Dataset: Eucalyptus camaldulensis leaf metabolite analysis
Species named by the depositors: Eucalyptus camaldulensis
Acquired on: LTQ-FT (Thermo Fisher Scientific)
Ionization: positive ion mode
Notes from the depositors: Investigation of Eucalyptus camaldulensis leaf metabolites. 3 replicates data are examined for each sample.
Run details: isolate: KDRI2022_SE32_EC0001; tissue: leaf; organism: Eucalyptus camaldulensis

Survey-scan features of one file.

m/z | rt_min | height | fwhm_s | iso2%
655.212 | 15.15 | 2.2e4 | 15 | -
302.106 | 15.15 | 2.2e4 | 20 | -
609.235 | 15.15 | 1.8e4 | 8 | -
603.227 | 15.15 | 1.7e4 | 15 | -
639.194 | 15.15 | 1.7e4 | 12 | -
321.095 | 15.15 | 1.7e4 | 26 | -
995.331 | 15.15 | 1.1e4 | 15 | -
576.255 | 15.15 | 1.0e4 | 11 | -
283.133 | 15.17 | 1.5e4 | 15 | -
428.173 | 15.17 | 1.5e4 | 5 | -
539.294 | 15.19 | 3.4e4 | 29 | -
367.092 | 15.19 | 3.3e4 | 10 | -
624.248 | 15.19 | 2.0e4 | 8 | -
305.110 | 15.19 | 1.6e4 | 7 | -
913.396 | 15.19 | 1.2e4 | 29 | -
235.181 | 15.21 | 5.4e4 | 24 | -
308.001 | 15.21 | 4.0e4 | 20 | 12
380.032 | 15.21 | 3.6e4 | 26 | -
311.995 | 15.21 | 1.2e4 | 11 | -
610.275 | 15.24 | 1.2e4 | 43 | -
497.211 | 15.26 | 2.3e4 | 9 | -
271.188 | 15.29 | 1.1e4 | 15 | -
380.032 | 15.39 | 4.2e4 | 13 | -
308.001 | 15.39 | 3.8e4 | 8 | -
287.110 | 15.39 | 1.7e4 | 8 | -
282.155 | 15.39 | 1.4e4 | 6 | -
527.231 | 15.48 | 2.0e4 | 10 | -
379.039 | 15.48 | 1.3e4 | 6 | -
652.115 | 15.50 | 3.2e4 | 16 | -
657.070 | 15.50 | 1.8e4 | 11 | -
309.998 | 15.58 | 3.1e4 | 62 | -
380.032 | 15.61 | 3.2e4 | 13 | -
469.354 | 15.61 | 1.3e4 | 34 | -
379.039 | 15.64 | 1.7e4 | 11 | -
308.001 | 15.66 | 3.0e4 | 6 | -
275.110 | 15.72 | 6.7e4 | 9 | -
527.231 | 15.72 | 2.5e4 | 10 | -
509.284 | 15.72 | 2.1e4 | 13 | -
275.105 | 15.72 | 2.0e4 | 13 | -
395.095 | 15.72 | 1.5e4 | 17 | -
270.155 | 15.74 | 3.2e4 | 14 | -
275.108 | 15.74 | 1.2e4 | 13 | -
275.111 | 15.77 | 4.5e4 | 6 | -
377.042 | 15.77 | 2.0e4 | 16 | -
342.155 | 15.80 | 1.3e4 | 5 | -
235.177 | 15.85 | 3.2e4 | 46 | -
1123.680 | 15.87 | 6.9e4 | 365 | -
376.029 | 15.87 | 3.3e4 | 210 | -
380.033 | 15.90 | 4.0e4 | 11 | -
349.140 | 15.90 | 2.2e4 | 8 | -
402.161 | 15.92 | 1.5e4 | 22 | -
355.103 | 15.96 | 1.5e4 | 13 | -
407.116 | 15.96 | 1.5e4 | 7 | -
390.140 | 15.98 | 2.9e4 | 16 | -
379.157 | 15.98 | 2.8e4 | 7 | -
395.095 | 15.98 | 2.5e4 | 15 | -
379.039 | 15.98 | 2.0e4 | 36 | 40
271.189 | 15.98 | 1.5e4 | 18 | -
609.294 | 16.01 | 2.2e4 | 24 | -
469.354 | 16.01 | 1.2e4 | 37 | -
374.202 | 16.09 | 1.4e4 | 11 | -
379.148 | 16.11 | 1.8e4 | 11 | -
249.206 | 16.17 | 1.2e4 | 39 | -
271.188 | 16.22 | 2.1e4 | 20 | -
374.202 | 16.25 | 2.6e4 | 6 | -
380.033 | 16.27 | 4.0e4 | 7 | -
355.103 | 16.27 | 1.5e4 | 14 | -
311.995 | 16.27 | 1.3e4 | 54 | -
379.148 | 16.30 | 3.5e4 | 9 | -
377.142 | 16.30 | 2.2e4 | 9 | -
372.187 | 16.30 | 1.8e4 | 11 | -
668.080 | 16.30 | 1.4e4 | 16 | -
540.613 | 16.30 | 1.2e4 | 49 | -
235.181 | 16.37 | 6.2e4 | 7 | -
816.164 | 16.37 | 2.1e4 | 10 | -
609.271 | 16.37 | 1.2e4 | 12 | -
235.181 | 16.52 | 7.6e4 | 7 | -
271.189 | 16.52 | 1.1e4 | 14 | -
673.066 | 16.66 | 7.6e4 | 13 | 6
380.033 | 16.66 | 4.8e4 | 43 | -
668.080 | 16.66 | 2.5e4 | 10 | -
651.084 | 16.66 | 2.2e4 | 10 | -
378.025 | 16.66 | 2.0e4 | 15 | -
271.188 | 16.66 | 1.4e4 | 25 | -
673.035 | 16.66 | 1.4e4 | 10 | -
669.095 | 16.66 | 1.3e4 | 12 | -
386.045 | 16.66 | 1.2e4 | 10 | -
235.181 | 16.72 | 6.9e4 | 9 | -
308.001 | 16.72 | 3.4e4 | 7 | -
235.183 | 16.75 | 1.1e4 | 19 | -
319.137 | 16.83 | 1.6e4 | 19 | -
236.184 | 16.86 | 1.6e4 | 101 | -
328.139 | 16.86 | 1.2e4 | 10 | -
319.136 | 16.95 | 2.2e4 | 7 | -
952.107 | 16.95 | 1.8e4 | 10 | -
308.001 | 16.97 | 3.9e4 | 36 | -
341.121 | 16.97 | 1.2e4 | 11 | -
957.063 | 16.97 | 1.0e4 | 16 | -
802.112 | 17.01 | 1.6e4 | 16 | -
807.067 | 17.01 | 1.2e4 | 19 | -
